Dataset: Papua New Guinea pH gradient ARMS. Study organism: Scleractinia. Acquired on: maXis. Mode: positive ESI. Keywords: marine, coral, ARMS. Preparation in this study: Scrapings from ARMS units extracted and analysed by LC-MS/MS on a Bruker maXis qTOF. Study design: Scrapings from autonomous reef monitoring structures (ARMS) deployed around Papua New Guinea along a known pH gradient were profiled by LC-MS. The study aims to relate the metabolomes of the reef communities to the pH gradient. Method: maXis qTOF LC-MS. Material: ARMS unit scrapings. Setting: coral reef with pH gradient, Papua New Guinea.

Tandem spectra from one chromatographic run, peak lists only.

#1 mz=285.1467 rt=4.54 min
105.0711 Th, 61
115.0551 Th, 79
128.0614 Th, 95
129.0684 Th, 60
141.0704 Th, 56
153.0682 Th, 67
154.0792 Th, 85
155.0840 Th, 92
165.0680 Th, 100
166.0760 Th, 53
167.0867 Th, 74
179.0823 Th, 69
180.0939 Th, 57
183.1138 Th, 69

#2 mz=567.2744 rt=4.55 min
157.0656 Th, 6
175.1521 Th, 7
180.0132 Th, 7
240.1016 Th, 7
244.0682 Th, 6
258.1064 Th, 7
292.1880 Th, 7
307.2049 Th, 7
324.1298 Th, 7
351.1303 Th, 7
450.9263 Th, 6
472.0837 Th, 7
538.3647 Th, 6
567.2782 Th, 100

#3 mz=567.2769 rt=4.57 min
124.9857 Th, 8
164.1117 Th, 8
173.0357 Th, 8
184.0732 Th, 7
189.0968 Th, 8
212.0818 Th, 9
238.1014 Th, 7
257.1291 Th, 8
285.1617 Th, 8
331.1382 Th, 8
335.0919 Th, 7
469.2042 Th, 8
565.3387 Th, 9
567.2808 Th, 100

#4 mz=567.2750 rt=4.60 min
159.1401 Th, 15
161.0564 Th, 15
175.0126 Th, 16
249.1876 Th, 15
255.1415 Th, 14
265.1125 Th, 18
269.0363 Th, 14
280.8629 Th, 15
332.1584 Th, 15
379.2304 Th, 16
387.2091 Th, 17
423.0315 Th, 18
519.1181 Th, 14
567.2781 Th, 100

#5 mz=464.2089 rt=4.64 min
115.0383 Th, 9
240.1076 Th, 6
318.2081 Th, 9
342.2048 Th, 11
344.2206 Th, 7
351.1644 Th, 14
388.2130 Th, 100
389.2156 Th, 24
390.2142 Th, 11
402.2112 Th, 6
408.2004 Th, 9
414.2227 Th, 7
420.2202 Th, 24
464.2102 Th, 33

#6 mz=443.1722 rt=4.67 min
107.0880 Th, 17
155.0815 Th, 15
177.0640 Th, 18
241.0955 Th, 20
267.1096 Th, 32
307.1418 Th, 26
321.1590 Th, 25
343.1259 Th, 38
350.1500 Th, 21
351.1616 Th, 17
371.1114 Th, 16
385.1321 Th, 31
408.2038 Th, 18
443.1729 Th, 100

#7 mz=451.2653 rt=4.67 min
137.0603 Th, 25
161.0967 Th, 14
192.0996 Th, 15
208.0750 Th, 15
219.0697 Th, 15
239.0541 Th, 14
245.0141 Th, 14
253.1172 Th, 14
307.2229 Th, 14
325.1337 Th, 14
378.1341 Th, 14
434.2672 Th, 14
449.2537 Th, 34
451.2661 Th, 100

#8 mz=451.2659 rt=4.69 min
134.1036 Th, 13
135.1218 Th, 13
158.0793 Th, 22
159.1150 Th, 13
169.0535 Th, 13
181.1043 Th, 13
182.1852 Th, 14
209.0751 Th, 14
226.1655 Th, 24
238.1650 Th, 12
249.1938 Th, 12
284.7652 Th, 14
306.1996 Th, 16
451.2676 Th, 100

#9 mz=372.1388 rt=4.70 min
115.0547 Th, 65
128.0614 Th, 63
159.1158 Th, 75
186.0793 Th, 71
195.0875 Th, 65
225.0228 Th, 68
228.1052 Th, 65
241.0153 Th, 92
244.1304 Th, 64
267.7940 Th, 75
290.1199 Th, 68
297.1038 Th, 100
307.1805 Th, 65
321.0985 Th, 67

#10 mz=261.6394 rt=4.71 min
134.0944 Th, 84
145.1085 Th, 68
153.0339 Th, 72
155.0048 Th, 81
185.0979 Th, 69
190.0833 Th, 92
200.1119 Th, 83
207.0372 Th, 72
212.0383 Th, 89
223.1103 Th, 76
247.1748 Th, 87
252.9496 Th, 72
255.2051 Th, 73
256.9727 Th, 100

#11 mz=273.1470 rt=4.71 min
105.0712 Th, 39
107.0854 Th, 56
113.9877 Th, 36
134.0990 Th, 24
150.0451 Th, 27
172.9781 Th, 26
182.1074 Th, 26
197.1025 Th, 24
198.0833 Th, 26
214.2173 Th, 35
217.1048 Th, 24
231.0734 Th, 29
244.1308 Th, 100
253.1395 Th, 26

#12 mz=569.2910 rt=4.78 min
127.0409 Th, 9
141.0403 Th, 10
212.1106 Th, 10
258.0999 Th, 8
289.0462 Th, 9
309.0913 Th, 9
332.1328 Th, 11
371.2769 Th, 10
403.1119 Th, 9
417.6819 Th, 9
471.2365 Th, 9
478.1617 Th, 10
490.3931 Th, 9
569.2994 Th, 100

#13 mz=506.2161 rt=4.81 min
103.0574 Th, 8
141.1019 Th, 7
188.0390 Th, 8
212.1079 Th, 7
277.1729 Th, 6
313.2073 Th, 7
313.6639 Th, 7
317.1383 Th, 7
354.2076 Th, 9
459.2179 Th, 6
486.2833 Th, 8
503.3596 Th, 11
504.3511 Th, 12
506.2226 Th, 100

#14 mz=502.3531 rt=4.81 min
153.0414 Th, 12
168.0046 Th, 14
180.0801 Th, 13
185.1332 Th, 12
197.0858 Th, 12
237.0830 Th, 12
237.1596 Th, 13
250.1436 Th, 12
260.1087 Th, 14
266.0481 Th, 13
309.2071 Th, 12
343.1068 Th, 11
354.1727 Th, 13
502.3536 Th, 100

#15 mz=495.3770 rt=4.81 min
114.0621 Th, 26
116.0699 Th, 50
117.0725 Th, 31
173.1316 Th, 21
247.1311 Th, 21
307.1385 Th, 21
363.2168 Th, 21
391.1865 Th, 29
418.2923 Th, 49
419.2888 Th, 25
436.2939 Th, 20
477.3676 Th, 100
478.3750 Th, 23
495.3777 Th, 47

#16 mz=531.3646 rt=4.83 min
135.1196 Th, 8
153.0045 Th, 8
163.1469 Th, 11
185.0710 Th, 12
186.1459 Th, 13
191.1009 Th, 9
345.2375 Th, 15
347.2456 Th, 24
348.2581 Th, 16
361.2362 Th, 10
363.2553 Th, 20
427.2830 Th, 12
529.3523 Th, 48
531.3649 Th, 100

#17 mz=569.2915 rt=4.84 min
112.0751 Th, 14
125.0526 Th, 14
137.0535 Th, 14
244.0902 Th, 16
274.1562 Th, 14
285.0745 Th, 14
325.1599 Th, 15
337.1865 Th, 15
503.3202 Th, 14
509.2985 Th, 18
538.2914 Th, 14
548.2179 Th, 15
567.2786 Th, 27
569.2935 Th, 100

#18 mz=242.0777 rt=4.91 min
115.0553 Th, 78
116.0585 Th, 10
141.0622 Th, 12
142.0665 Th, 25
170.0589 Th, 100
171.0618 Th, 16
173.0147 Th, 12
175.0204 Th, 10
194.1075 Th, 11
198.1180 Th, 11
208.0077 Th, 48
210.0174 Th, 10
226.0172 Th, 33
228.0451 Th, 10

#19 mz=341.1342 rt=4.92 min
91.0566 Th, 16
118.8858 Th, 15
142.0643 Th, 23
160.0721 Th, 16
170.0596 Th, 100
171.0603 Th, 17
208.0080 Th, 28
209.0122 Th, 19
226.0166 Th, 55
244.0239 Th, 24
246.0341 Th, 22
258.0430 Th, 21
262.0355 Th, 21
276.0581 Th, 35

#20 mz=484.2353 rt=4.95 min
170.0563 Th, 9
194.0742 Th, 9
215.1066 Th, 11
222.1689 Th, 9
224.0804 Th, 9
224.1667 Th, 11
249.1121 Th, 9
251.1644 Th, 9
297.1552 Th, 10
304.0492 Th, 11
392.2852 Th, 9
481.3434 Th, 11
482.2126 Th, 14
484.2378 Th, 100

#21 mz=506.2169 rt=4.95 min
112.9976 Th, 13
120.0822 Th, 13
127.1105 Th, 13
137.0464 Th, 13
149.0946 Th, 15
240.1818 Th, 13
265.0393 Th, 13
284.1308 Th, 15
305.1589 Th, 22
317.0920 Th, 14
335.1829 Th, 14
338.0675 Th, 16
426.1890 Th, 13
506.2240 Th, 100

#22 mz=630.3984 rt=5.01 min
371.2745 Th, 19
433.3194 Th, 15
492.3480 Th, 33
493.3481 Th, 27
510.3575 Th, 100
511.3671 Th, 30
512.3647 Th, 14
552.3734 Th, 19
570.3770 Th, 31
571.3785 Th, 24
572.3737 Th, 10
612.3907 Th, 28
613.3936 Th, 14
630.4031 Th, 93

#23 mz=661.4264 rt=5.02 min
101.0611 Th, 11
125.0682 Th, 12
193.0528 Th, 11
211.1266 Th, 14
221.0789 Th, 11
221.1558 Th, 11
254.1604 Th, 13
360.9846 Th, 11
432.2175 Th, 11
510.2558 Th, 11
529.3445 Th, 12
554.0208 Th, 11
556.2293 Th, 11
661.4338 Th, 100

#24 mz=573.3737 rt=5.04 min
114.1069 Th, 9
131.0881 Th, 10
136.0699 Th, 9
201.0536 Th, 10
292.2293 Th, 10
313.1816 Th, 9
325.1345 Th, 13
345.2449 Th, 15
365.2283 Th, 11
438.7171 Th, 10
513.2275 Th, 12
513.3585 Th, 12
570.2999 Th, 12
573.3763 Th, 100

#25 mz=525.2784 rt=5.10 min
93.0690 Th, 17
107.0859 Th, 15
133.0991 Th, 18
134.0954 Th, 22
143.0858 Th, 14
161.0992 Th, 14
183.0379 Th, 15
195.0790 Th, 17
326.9771 Th, 14
359.2217 Th, 22
370.0784 Th, 20
389.2262 Th, 15
445.2935 Th, 14
525.2750 Th, 100

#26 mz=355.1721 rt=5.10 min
141.0588 Th, 27
141.9825 Th, 24
160.9881 Th, 24
177.0587 Th, 24
197.1016 Th, 27
226.1584 Th, 23
235.0392 Th, 23
237.1058 Th, 76
238.1116 Th, 39
241.1070 Th, 100
279.0777 Th, 34
287.0600 Th, 24
333.0945 Th, 24
353.2178 Th, 23

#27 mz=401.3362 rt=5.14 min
109.1012 Th, 15
116.0704 Th, 100
133.1029 Th, 22
149.1304 Th, 23
156.0446 Th, 15
158.0788 Th, 48
173.1246 Th, 16
209.1891 Th, 18
268.9708 Th, 15
269.0524 Th, 15
324.2538 Th, 15
342.2625 Th, 37
343.2655 Th, 26
401.3360 Th, 69

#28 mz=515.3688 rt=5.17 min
121.1006 Th, 15
123.1194 Th, 12
133.0932 Th, 12
135.1172 Th, 13
149.0910 Th, 21
266.1519 Th, 11
373.2316 Th, 12
453.2812 Th, 13
494.3483 Th, 12
495.3712 Th, 16
496.3535 Th, 15
497.3725 Th, 16
513.3553 Th, 49
515.3728 Th, 100

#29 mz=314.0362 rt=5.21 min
105.0701 Th, 25
111.0461 Th, 18
117.0748 Th, 19
119.0872 Th, 34
125.0592 Th, 18
137.0603 Th, 100
147.1163 Th, 35
179.1129 Th, 19
197.0970 Th, 24
213.1555 Th, 22
237.0125 Th, 23
241.1297 Th, 18
249.1853 Th, 27
289.1785 Th, 20

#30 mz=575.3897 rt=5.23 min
104.1087 Th, 12
109.1021 Th, 14
172.0859 Th, 11
205.1573 Th, 11
251.1252 Th, 20
345.2282 Th, 11
347.2545 Th, 11
405.2593 Th, 12
495.3594 Th, 12
513.3547 Th, 25
555.3864 Th, 11
572.3576 Th, 11
573.3805 Th, 100
575.3920 Th, 27

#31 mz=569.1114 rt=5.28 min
131.0499 Th, 100
141.0268 Th, 30
156.9619 Th, 34
171.0792 Th, 88
183.0395 Th, 54
201.0525 Th, 27
202.0475 Th, 27
226.0327 Th, 29
242.0869 Th, 28
251.0062 Th, 57
253.0035 Th, 69
261.0457 Th, 27
362.0408 Th, 30
390.0286 Th, 45

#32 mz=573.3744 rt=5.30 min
97.0290 Th, 27
138.0167 Th, 16
158.9646 Th, 15
166.0123 Th, 21
171.0806 Th, 39
180.0317 Th, 14
184.0208 Th, 19
190.0480 Th, 14
250.0334 Th, 15
253.0043 Th, 28
392.0327 Th, 23
513.3660 Th, 21
571.3625 Th, 22
573.3754 Th, 100

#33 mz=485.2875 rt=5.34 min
109.1001 Th, 25
121.1019 Th, 29
137.0586 Th, 97
151.0715 Th, 21
161.0589 Th, 37
163.0755 Th, 55
175.0768 Th, 22
177.0893 Th, 21
189.0871 Th, 43
189.1650 Th, 24
201.1627 Th, 28
203.1064 Th, 100
271.2022 Th, 27
297.1139 Th, 22

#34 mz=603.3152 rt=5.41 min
137.0586 Th, 55
151.0739 Th, 16
163.0751 Th, 16
189.0879 Th, 14
191.1072 Th, 18
203.1051 Th, 100
215.1765 Th, 15
257.1515 Th, 15
269.1525 Th, 14
269.1890 Th, 15
283.1649 Th, 15
388.2350 Th, 16
405.2412 Th, 22
423.2507 Th, 22

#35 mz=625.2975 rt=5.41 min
138.0314 Th, 9
147.1220 Th, 7
184.0759 Th, 7
368.2235 Th, 7
445.2394 Th, 16
488.3947 Th, 7
505.2682 Th, 7
506.2763 Th, 8
529.3587 Th, 7
539.6496 Th, 7
565.2804 Th, 44
566.2828 Th, 23
567.2869 Th, 10
625.2974 Th, 100

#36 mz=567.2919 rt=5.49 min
109.1013 Th, 13
156.9660 Th, 12
171.0834 Th, 12
172.0840 Th, 12
374.0247 Th, 12
447.2579 Th, 24
448.2561 Th, 14
463.2526 Th, 25
507.2726 Th, 100
508.2752 Th, 39
525.2927 Th, 11
526.2725 Th, 11
547.3978 Th, 17
567.2928 Th, 34

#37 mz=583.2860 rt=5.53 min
229.1552 Th, 13
250.2256 Th, 10
252.0707 Th, 10
274.1794 Th, 15
309.1391 Th, 12
348.1017 Th, 11
421.2915 Th, 12
463.2463 Th, 12
513.3556 Th, 11
514.3558 Th, 13
523.2646 Th, 18
525.3245 Th, 10
549.3370 Th, 9
583.2859 Th, 100

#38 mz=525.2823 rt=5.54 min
100.0792 Th, 23
104.1075 Th, 21
121.0993 Th, 25
137.0600 Th, 24
149.1017 Th, 25
165.0004 Th, 21
184.0722 Th, 100
203.1092 Th, 25
223.0837 Th, 22
261.1435 Th, 24
270.1999 Th, 27
357.1619 Th, 37
509.3330 Th, 22
523.3331 Th, 21

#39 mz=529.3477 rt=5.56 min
105.0676 Th, 11
109.1009 Th, 18
161.1355 Th, 9
173.1368 Th, 10
175.1074 Th, 8
185.1294 Th, 10
327.2336 Th, 8
345.2423 Th, 9
361.2302 Th, 15
373.2373 Th, 16
445.2925 Th, 55
527.2518 Th, 10
527.3358 Th, 30
529.3517 Th, 100

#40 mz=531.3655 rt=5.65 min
109.1033 Th, 31
121.1021 Th, 36
125.0944 Th, 26
133.1020 Th, 32
135.1176 Th, 43
161.1312 Th, 29
189.1270 Th, 26
191.1428 Th, 25
205.1567 Th, 36
285.2395 Th, 26
445.2897 Th, 23
529.2776 Th, 68
529.3530 Th, 100
531.3581 Th, 24

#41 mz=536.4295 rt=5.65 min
105.0734 Th, 15
121.1002 Th, 34
123.1163 Th, 23
135.0850 Th, 13
137.0433 Th, 15
139.1122 Th, 16
149.0934 Th, 13
161.0953 Th, 21
189.1647 Th, 20
271.2052 Th, 13
281.2590 Th, 63
391.2750 Th, 41
475.3322 Th, 100
507.3659 Th, 30

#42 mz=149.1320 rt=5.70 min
91.0549 Th, 4
103.0540 Th, 4
105.0732 Th, 4
106.0640 Th, 6
107.0734 Th, 4
119.0744 Th, 5
120.0805 Th, 14
121.0830 Th, 4
122.1012 Th, 4
132.0775 Th, 4
133.1074 Th, 4
134.0961 Th, 39
135.1034 Th, 100
136.1078 Th, 10

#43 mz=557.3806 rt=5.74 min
109.1006 Th, 7
119.0845 Th, 6
121.0634 Th, 6
178.1676 Th, 6
194.1741 Th, 6
251.1225 Th, 24
252.1305 Th, 8
329.2420 Th, 30
389.2645 Th, 34
390.2697 Th, 12
497.3689 Th, 8
498.3785 Th, 8
555.3735 Th, 8
557.3792 Th, 100

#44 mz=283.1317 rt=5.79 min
105.0714 Th, 23
115.0539 Th, 100
116.0618 Th, 35
117.0692 Th, 23
127.0506 Th, 19
128.0616 Th, 20
129.0655 Th, 30
141.0704 Th, 53
153.0717 Th, 19
165.0701 Th, 57
166.0783 Th, 18
168.0900 Th, 26
178.0806 Th, 27
222.0982 Th, 20

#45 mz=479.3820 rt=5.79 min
107.0852 Th, 21
109.1015 Th, 21
116.0710 Th, 40
145.1016 Th, 20
147.1169 Th, 20
158.0793 Th, 47
161.1350 Th, 26
173.1311 Th, 19
184.0717 Th, 19
258.9934 Th, 23
287.2420 Th, 23
420.3152 Th, 29
421.3080 Th, 19
479.3839 Th, 100

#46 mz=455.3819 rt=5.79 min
105.0707 Th, 31
107.0860 Th, 29
109.1007 Th, 46
116.0703 Th, 42
121.1038 Th, 63
137.0591 Th, 36
145.1000 Th, 32
149.0928 Th, 31
158.0816 Th, 42
175.1489 Th, 30
378.3028 Th, 30
396.3079 Th, 74
437.3630 Th, 31
455.3814 Th, 100

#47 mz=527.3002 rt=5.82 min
121.1005 Th, 16
135.1158 Th, 20
137.0594 Th, 79
138.0634 Th, 22
163.0715 Th, 18
171.1123 Th, 23
175.0739 Th, 38
175.1109 Th, 18
203.1060 Th, 100
203.1414 Th, 23
204.1072 Th, 31
269.1519 Th, 25
389.2461 Th, 18
407.2564 Th, 17

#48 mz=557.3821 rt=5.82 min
203.1034 Th, 9
245.1859 Th, 9
251.1219 Th, 13
252.1244 Th, 9
325.1308 Th, 12
329.2485 Th, 16
389.2682 Th, 24
393.2514 Th, 9
435.2697 Th, 9
473.3264 Th, 11
497.3632 Th, 15
498.3669 Th, 11
555.3681 Th, 28
557.3808 Th, 100

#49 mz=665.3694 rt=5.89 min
109.0993 Th, 35
135.1168 Th, 30
159.1169 Th, 27
175.1479 Th, 31
213.1650 Th, 23
231.2115 Th, 22
305.2102 Th, 21
405.3521 Th, 100
406.3534 Th, 43
423.3599 Th, 62
424.3676 Th, 25
425.3719 Th, 23
607.2909 Th, 21
665.3694 Th, 21

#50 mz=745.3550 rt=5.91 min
159.1228 Th, 9
163.1242 Th, 11
185.1335 Th, 10
219.0744 Th, 11
301.2206 Th, 16
309.1485 Th, 13
349.2466 Th, 14
375.1818 Th, 16
382.1986 Th, 14
405.2169 Th, 15
405.2637 Th, 14
407.2293 Th, 14
457.2921 Th, 15
745.3620 Th, 100

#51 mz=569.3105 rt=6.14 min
133.0993 Th, 43
137.0594 Th, 87
145.1013 Th, 41
151.1111 Th, 48
184.0713 Th, 73
203.1057 Th, 100
243.1360 Th, 70
253.1930 Th, 42
255.1351 Th, 62
257.1523 Th, 34
269.1522 Th, 56
271.2023 Th, 35
389.2464 Th, 98
407.2566 Th, 98

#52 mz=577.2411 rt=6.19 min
98.9844 Th, 6
142.9375 Th, 4
165.0162 Th, 6
203.1752 Th, 7
211.1050 Th, 5
267.1699 Th, 9
289.1535 Th, 6
304.9917 Th, 100
305.9947 Th, 6
306.9912 Th, 6
311.1594 Th, 10
313.1763 Th, 36
314.1861 Th, 5
577.2425 Th, 22

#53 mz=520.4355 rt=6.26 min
104.1076 Th, 37
105.0704 Th, 34
121.1014 Th, 56
133.1019 Th, 52
147.1165 Th, 37
159.1184 Th, 36
173.1314 Th, 31
175.1487 Th, 29
184.0737 Th, 100
187.1466 Th, 41
215.1754 Th, 30
236.1481 Th, 32
459.2539 Th, 38
460.2510 Th, 48

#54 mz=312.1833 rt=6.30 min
95.0869 Th, 24
105.0719 Th, 22
107.0874 Th, 17
109.1017 Th, 20
129.0684 Th, 20
131.0852 Th, 40
136.9908 Th, 59
145.1003 Th, 34
155.0009 Th, 100
159.1170 Th, 21
173.0132 Th, 43
181.0150 Th, 22
219.0355 Th, 20
259.1368 Th, 19

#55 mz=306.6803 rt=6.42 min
121.1007 Th, 16
123.1155 Th, 18
127.0074 Th, 28
142.0622 Th, 40
145.0159 Th, 20
151.0687 Th, 20
201.1192 Th, 17
212.1318 Th, 19
221.1359 Th, 21
238.1488 Th, 51
247.1540 Th, 100
256.1592 Th, 98
265.1648 Th, 24
305.1557 Th, 46

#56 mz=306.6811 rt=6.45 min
127.0062 Th, 23
128.0256 Th, 16
133.0602 Th, 31
142.0616 Th, 34
145.0170 Th, 17
187.0284 Th, 19
212.1324 Th, 35
238.1141 Th, 17
238.1458 Th, 50
246.1363 Th, 20
247.1519 Th, 62
256.1600 Th, 54
265.1587 Th, 20
305.1557 Th, 100

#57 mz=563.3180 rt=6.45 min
104.1079 Th, 5
171.0885 Th, 4
282.9919 Th, 4
290.1359 Th, 4
345.2164 Th, 6
363.2310 Th, 5
364.2212 Th, 6
495.3452 Th, 11
496.3443 Th, 4
497.3601 Th, 7
498.3449 Th, 4
507.3125 Th, 11
526.3263 Th, 5
563.3193 Th, 100

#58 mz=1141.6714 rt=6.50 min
527.2902 Th, 4
530.3378 Th, 5
553.3527 Th, 31
554.3549 Th, 7
555.2584 Th, 5
555.3683 Th, 100
556.3713 Th, 38
557.3741 Th, 15
606.3161 Th, 5
607.3261 Th, 15
609.3093 Th, 5
611.3001 Th, 6
634.2888 Th, 4
675.2424 Th, 6

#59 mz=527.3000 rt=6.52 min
121.0998 Th, 43
133.1027 Th, 35
137.0603 Th, 100
137.1305 Th, 33
159.1153 Th, 35
169.0978 Th, 35
175.0746 Th, 39
189.0892 Th, 40
203.1071 Th, 49
255.1352 Th, 74
256.1400 Th, 53
257.1527 Th, 66
437.2065 Th, 58
495.3361 Th, 49

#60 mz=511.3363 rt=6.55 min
189.1351 Th, 5
340.2041 Th, 4
345.2425 Th, 5
358.2061 Th, 4
361.2360 Th, 10
397.2657 Th, 4
423.2895 Th, 4
427.2781 Th, 5
467.3187 Th, 4
467.3520 Th, 4
468.3220 Th, 6
493.3281 Th, 10
509.3147 Th, 7
511.3410 Th, 100

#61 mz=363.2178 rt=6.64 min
97.0649 Th, 12
104.9993 Th, 16
107.0828 Th, 12
108.0137 Th, 12
123.0795 Th, 13
126.0194 Th, 19
136.1176 Th, 11
137.0975 Th, 11
145.1001 Th, 18
153.1248 Th, 16
159.1198 Th, 11
299.1239 Th, 14
327.1210 Th, 11
347.2557 Th, 100

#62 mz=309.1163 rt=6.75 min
117.0695 Th, 30
119.0153 Th, 25
128.0628 Th, 26
129.0694 Th, 49
131.0849 Th, 31
141.0693 Th, 53
143.0846 Th, 39
154.0771 Th, 28
155.0852 Th, 100
160.9922 Th, 28
166.0750 Th, 27
167.0862 Th, 30
169.1015 Th, 32
180.0906 Th, 28

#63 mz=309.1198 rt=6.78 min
105.0708 Th, 36
129.0697 Th, 45
131.0853 Th, 29
141.0685 Th, 87
143.0875 Th, 27
145.1035 Th, 28
154.0786 Th, 30
155.0169 Th, 26
155.0851 Th, 100
169.1003 Th, 34
173.0257 Th, 32
179.0851 Th, 35
183.1146 Th, 26
199.0403 Th, 30

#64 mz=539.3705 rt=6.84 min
191.1056 Th, 5
270.3134 Th, 4
311.2350 Th, 13
329.2449 Th, 21
330.2475 Th, 4
339.2371 Th, 5
395.2899 Th, 6
435.2860 Th, 5
461.3404 Th, 8
462.3464 Th, 4
479.3490 Th, 100
480.3511 Th, 37
481.3553 Th, 11
539.3687 Th, 9

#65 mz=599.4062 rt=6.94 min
109.1030 Th, 8
122.1014 Th, 7
159.1186 Th, 7
203.1437 Th, 7
249.1585 Th, 7
269.1835 Th, 7
273.1653 Th, 6
291.1607 Th, 11
335.2416 Th, 8
537.3516 Th, 11
538.3575 Th, 8
539.3627 Th, 11
596.3775 Th, 7
597.3765 Th, 100

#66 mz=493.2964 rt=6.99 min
168.0789 Th, 17
327.2279 Th, 100
328.2347 Th, 14
329.2457 Th, 11
343.2221 Th, 20
345.2394 Th, 10
355.2170 Th, 25
409.2682 Th, 28
410.2741 Th, 9
411.2844 Th, 17
451.2822 Th, 25
452.2768 Th, 14
477.3370 Th, 18
493.2924 Th, 81

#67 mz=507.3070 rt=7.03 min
115.0333 Th, 23
123.1171 Th, 25
173.1351 Th, 26
187.1124 Th, 29
194.1158 Th, 22
211.1206 Th, 24
352.2127 Th, 23
447.2872 Th, 100
448.2848 Th, 26
449.3027 Th, 42
465.3019 Th, 26
466.2923 Th, 26
490.3180 Th, 24
507.3038 Th, 65

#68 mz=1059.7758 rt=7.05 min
158.9668 Th, 3
383.1583 Th, 3
413.7862 Th, 4
477.3257 Th, 3
495.3422 Th, 11
496.3407 Th, 7
537.3581 Th, 3
541.3840 Th, 100
542.3893 Th, 41
543.3929 Th, 8
583.3613 Th, 5
585.3097 Th, 4
587.2215 Th, 6
590.2843 Th, 3

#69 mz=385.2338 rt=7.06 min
99.0424 Th, 13
145.1011 Th, 29
151.0167 Th, 16
159.1191 Th, 28
167.0010 Th, 16
207.1315 Th, 13
210.1008 Th, 15
217.1222 Th, 14
229.0227 Th, 13
249.1025 Th, 15
272.1428 Th, 15
297.0966 Th, 15
317.2087 Th, 14
385.2345 Th, 100

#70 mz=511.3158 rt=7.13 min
104.1072 Th, 31
133.1021 Th, 49
137.0612 Th, 38
163.0789 Th, 47
173.1376 Th, 37
200.0682 Th, 31
313.2442 Th, 36
371.2589 Th, 33
391.2605 Th, 53
438.2492 Th, 31
449.2982 Th, 38
451.3215 Th, 41
467.3152 Th, 44
509.3230 Th, 100

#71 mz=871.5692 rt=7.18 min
281.1664 Th, 4
365.2314 Th, 5
399.2171 Th, 27
437.3017 Th, 6
441.3275 Th, 17
442.3362 Th, 8
453.2852 Th, 5
475.2413 Th, 6
495.3455 Th, 100
496.3481 Th, 43
497.3616 Th, 17
498.3514 Th, 14
499.3690 Th, 5
853.5798 Th, 4

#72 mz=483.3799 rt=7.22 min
135.1153 Th, 4
165.0929 Th, 4
191.1061 Th, 6
199.1470 Th, 5
231.1386 Th, 4
313.2558 Th, 6
321.2724 Th, 6
329.2411 Th, 5
397.3192 Th, 4
439.3174 Th, 7
439.3494 Th, 4
480.3388 Th, 6
481.3636 Th, 29
483.3809 Th, 100

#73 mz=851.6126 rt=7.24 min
144.0649 Th, 6
289.1779 Th, 6
294.9496 Th, 7
317.2086 Th, 7
331.1524 Th, 10
435.3542 Th, 6
436.2557 Th, 8
436.2890 Th, 10
437.3034 Th, 100
438.3057 Th, 33
465.2973 Th, 6
577.1887 Th, 13
579.3353 Th, 7
596.1638 Th, 7

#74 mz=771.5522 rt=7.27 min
186.1446 Th, 44
212.1620 Th, 97
238.1788 Th, 81
280.1719 Th, 100
306.1871 Th, 59
307.1826 Th, 41
332.2038 Th, 98
437.2961 Th, 62
498.3220 Th, 37
547.3624 Th, 39
548.3774 Th, 39
579.3994 Th, 46
621.2694 Th, 45
643.4511 Th, 44

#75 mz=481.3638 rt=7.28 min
175.1112 Th, 6
191.1039 Th, 16
192.1093 Th, 16
313.2515 Th, 14
314.2480 Th, 13
329.2436 Th, 40
330.2494 Th, 7
341.2419 Th, 6
397.3073 Th, 33
413.2676 Th, 6
463.3525 Th, 9
464.3560 Th, 6
479.2278 Th, 38
481.3647 Th, 100

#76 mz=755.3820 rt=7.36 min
327.1245 Th, 13
328.3315 Th, 13
346.2023 Th, 14
395.2110 Th, 25
437.2079 Th, 18
441.2037 Th, 13
444.9110 Th, 13
481.3586 Th, 13
526.2013 Th, 15
537.2589 Th, 16
547.3084 Th, 15
637.3128 Th, 16
732.9204 Th, 13
755.3828 Th, 100

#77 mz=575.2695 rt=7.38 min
168.0757 Th, 8
173.1328 Th, 8
227.0634 Th, 8
277.1729 Th, 8
305.1165 Th, 13
495.3440 Th, 100
496.3469 Th, 41
497.3491 Th, 11
517.2894 Th, 8
535.2649 Th, 16
535.3061 Th, 16
537.3401 Th, 18
539.3723 Th, 12
573.2596 Th, 12

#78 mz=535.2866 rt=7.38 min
147.1161 Th, 4
205.1586 Th, 6
259.1672 Th, 19
311.2274 Th, 4
327.2288 Th, 17
328.2372 Th, 4
340.2924 Th, 5
343.2013 Th, 4
401.2731 Th, 9
459.3198 Th, 5
477.3356 Th, 100
478.3376 Th, 27
479.3474 Th, 11
533.3918 Th, 4

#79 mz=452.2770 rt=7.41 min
105.0695 Th, 29
131.0832 Th, 37
133.1003 Th, 54
137.0605 Th, 100
177.0900 Th, 51
189.0918 Th, 29
191.1061 Th, 50
201.1604 Th, 40
205.1194 Th, 56
219.1016 Th, 52
220.1178 Th, 34
234.1166 Th, 34
436.2885 Th, 32
452.2772 Th, 35

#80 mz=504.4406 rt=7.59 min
105.0678 Th, 44
109.1013 Th, 100
119.0859 Th, 30
121.1023 Th, 64
133.1013 Th, 58
135.1182 Th, 43
147.1187 Th, 30
149.1313 Th, 42
153.1289 Th, 28
173.1320 Th, 29
201.1589 Th, 41
203.1778 Th, 30
287.2353 Th, 33
461.2914 Th, 30

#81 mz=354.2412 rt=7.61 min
105.0717 Th, 66
130.0736 Th, 22
135.0904 Th, 23
137.0953 Th, 21
147.1163 Th, 31
149.0938 Th, 21
159.1117 Th, 23
161.1322 Th, 33
177.0894 Th, 33
187.1473 Th, 59
215.1424 Th, 71
233.1507 Th, 100
267.1617 Th, 49
336.2358 Th, 86

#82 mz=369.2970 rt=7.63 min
106.0749 Th, 23
114.0926 Th, 18
123.1191 Th, 20
159.1171 Th, 17
194.9954 Th, 17
218.1083 Th, 17
230.1194 Th, 19
231.1264 Th, 17
232.1775 Th, 18
247.1178 Th, 20
279.9357 Th, 23
323.1875 Th, 19
337.2293 Th, 17
369.2943 Th, 100

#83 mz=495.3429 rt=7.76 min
119.0832 Th, 6
121.1005 Th, 7
151.1122 Th, 7
175.1085 Th, 6
175.1467 Th, 6
189.1277 Th, 6
245.1909 Th, 9
273.2191 Th, 6
327.2260 Th, 7
345.2416 Th, 9
411.2861 Th, 8
478.3200 Th, 6
493.3278 Th, 36
495.3446 Th, 100

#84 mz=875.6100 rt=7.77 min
259.0855 Th, 16
327.6613 Th, 15
427.2430 Th, 14
449.3017 Th, 100
450.3052 Th, 31
467.3105 Th, 68
467.3905 Th, 16
468.3174 Th, 18
537.3504 Th, 60
538.3614 Th, 38
540.3749 Th, 16
623.4455 Th, 19
723.1050 Th, 16
831.3063 Th, 14

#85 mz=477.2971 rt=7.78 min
109.1001 Th, 16
119.0847 Th, 10
159.1124 Th, 11
161.1292 Th, 11
191.1060 Th, 34
191.1746 Th, 11
311.2381 Th, 17
313.2528 Th, 12
329.2433 Th, 14
367.1959 Th, 11
393.2745 Th, 19
395.2903 Th, 20
439.3118 Th, 12
477.2975 Th, 100

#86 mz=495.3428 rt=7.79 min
107.0853 Th, 15
159.1149 Th, 11
197.1350 Th, 10
325.2205 Th, 12
327.2259 Th, 23
328.2234 Th, 11
337.2554 Th, 12
353.2487 Th, 10
382.2551 Th, 9
437.3599 Th, 12
453.3083 Th, 10
493.2412 Th, 13
493.3291 Th, 58
495.3427 Th, 100

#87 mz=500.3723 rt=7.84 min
106.0689 Th, 55
119.0875 Th, 84
150.1254 Th, 96
165.1252 Th, 59
177.1303 Th, 62
178.0930 Th, 65
191.1134 Th, 56
269.1926 Th, 98
345.2358 Th, 61
366.7465 Th, 56
413.3087 Th, 59
454.3174 Th, 58
482.3976 Th, 80
498.3593 Th, 100

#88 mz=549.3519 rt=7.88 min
91.0545 Th, 4
106.0299 Th, 4
132.0921 Th, 5
166.9817 Th, 5
179.0715 Th, 5
189.1319 Th, 4
350.1980 Th, 6
453.2061 Th, 4
481.3643 Th, 100
482.3662 Th, 25
483.3745 Th, 6
523.2585 Th, 5
533.2559 Th, 24
534.2642 Th, 9

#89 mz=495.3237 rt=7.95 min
139.0758 Th, 28
151.0752 Th, 34
161.1469 Th, 28
188.0825 Th, 29
241.1229 Th, 30
309.1292 Th, 25
327.2328 Th, 100
343.2075 Th, 26
357.2345 Th, 25
409.2705 Th, 46
453.3444 Th, 42
474.3642 Th, 26
479.3426 Th, 31
493.3210 Th, 53

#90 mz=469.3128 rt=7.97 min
133.1003 Th, 8
165.0865 Th, 8
165.1224 Th, 8
181.0556 Th, 8
203.0726 Th, 9
210.1323 Th, 9
255.2044 Th, 8
263.9254 Th, 9
284.1503 Th, 9
309.2166 Th, 8
347.2284 Th, 10
439.2365 Th, 9
467.3467 Th, 12
469.3151 Th, 100

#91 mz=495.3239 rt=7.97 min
98.0644 Th, 48
107.0837 Th, 50
109.0989 Th, 84
137.0903 Th, 50
158.9640 Th, 50
161.1292 Th, 53
209.0691 Th, 59
295.0929 Th, 57
327.2254 Th, 100
345.2489 Th, 79
355.2188 Th, 53
412.1314 Th, 55
453.3288 Th, 61
479.3512 Th, 55
